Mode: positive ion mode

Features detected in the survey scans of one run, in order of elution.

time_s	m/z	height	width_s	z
258	636.259	4.5e1	4	-
258	694.110	1.3e1	4	-
259	537.243	2.0e1	4	-
259	919.389	1.3e1	4	-
259	110.023	1.0e1	10	-
259	581.167	2.4e1	3	-
260	158.971	5.2e1	4	-
260	612.174	2.9e1	4	-
261	128.959	2.8e1	6	-
261	918.377	1.4e1	5	-
261	130.976	2.6e1	6	-
262	538.261	8.1e0	4	-
263	105.035	5.4e1	3	-
263	593.152	3.1e1	3	-
263	1566.349	2.7e1	2	-
263	202.099	1.9e1	4	-
263	147.052	1.8e1	4	-
263	407.073	1.5e1	2	-
263	536.241	5.7e1	8	-
263	780.195	2.4e1	3	-
263	772.236	1.8e1	4	-
264	664.090	3.1e1	2	-
264	365.157	2.9e1	3	-
264	1544.421	4.9e1	2	-
264	320.092	2.1e1	5	-
265	628.854	2.3e1	5	-
265	841.139	5.6e1	4	-
265	820.237	4.3e1	5	-
265	802.209	4.1e1	3	1
265	663.134	2.4e1	4	-
265	664.108	2.4e1	4	-
265	842.157	2.1e1	3	-
265	1467.311	1.5e1	3	-
266	785.211	5.6e1	2	-
266	647.176	4.3e1	4	-
266	373.259	2.5e1	3	-
266	657.180	1.7e1	2	-
266	677.128	9.1e0	2	-
267	577.166	4.0e1	5	-
267	804.116	3.4e1	5	3
267	603.323	1.0e1	2	-
267	804.767	3.1e1	3	-
268	209.093	2.1e1	3	-
268	469.238	2.0e1	3	-
268	581.158	2.7e1	5	-
269	111.022	3.1e1	9	-
270	611.179	5.7e1	9	-
270	736.757	4.9e1	4	3
270	542.227	1.3e1	5	-
271	127.048	1.2e1	4	-
271	682.148	3.3e1	4	-
271	102.095	2.9e1	12	-
271	241.151	1.8e1	3	-
272	158.970	5.5e1	10	-
272	113.968	5.4e1	11	-
272	699.148	1.3e1	3	-
272	566.172	2.7e1	3	-
272	186.964	1.8e1	5	-
272	173.135	9.1e0	4	-
274	610.210	2.2e1	4	-
274	609.189	5.2e1	3	-
274	128.954	2.7e1	3	-
274	423.133	2.2e1	3	-
275	130.970	2.5e1	4	-
275	110.022	1.3e1	12	-
275	771.698	1.0e1	5	-
276	536.245	3.9e1	4	-
276	112.023	1.3e1	6	-
276	143.124	1.2e1	3	-
277	158.968	5.3e1	23	-
277	611.173	3.8e1	5	-
277	482.270	1.4e1	5	-
277	115.967	1.1e1	10	-
278	107.078	2.6e1	3	-
278	554.238	2.6e1	3	-
278	285.179	1.5e1	3	-
279	559.179	3.5e1	2	-
279	359.146	3.1e1	2	-
280	235.184	1.0e1	6	-
280	578.164	3.1e1	6	-
281	789.221	3.9e1	4	-
281	561.180	1.5e1	3	-
281	112.025	1.3e1	3	-
281	786.194	8.1e0	4	-
281	148.055	4.5e1	3	-
281	375.014	2.1e1	2	-
282	343.155	1.3e1	3	-
282	185.994	1.0e1	4	-
282	540.241	4.1e1	6	-
282	263.101	3.6e1	3	-
282	219.106	1.3e1	4	-
282	100.510	8.1e0	3	-
283	557.175	5.2e1	4	-
284	115.972	1.0e1	5	-
284	129.133	2.2e1	3	-
285	155.005	2.4e1	6	-
285	756.311	1.3e1	3	-
285	110.019	9.1e0	7	-
285	361.171	1.0e1	3	-
286	699.071	1.9e1	3	-
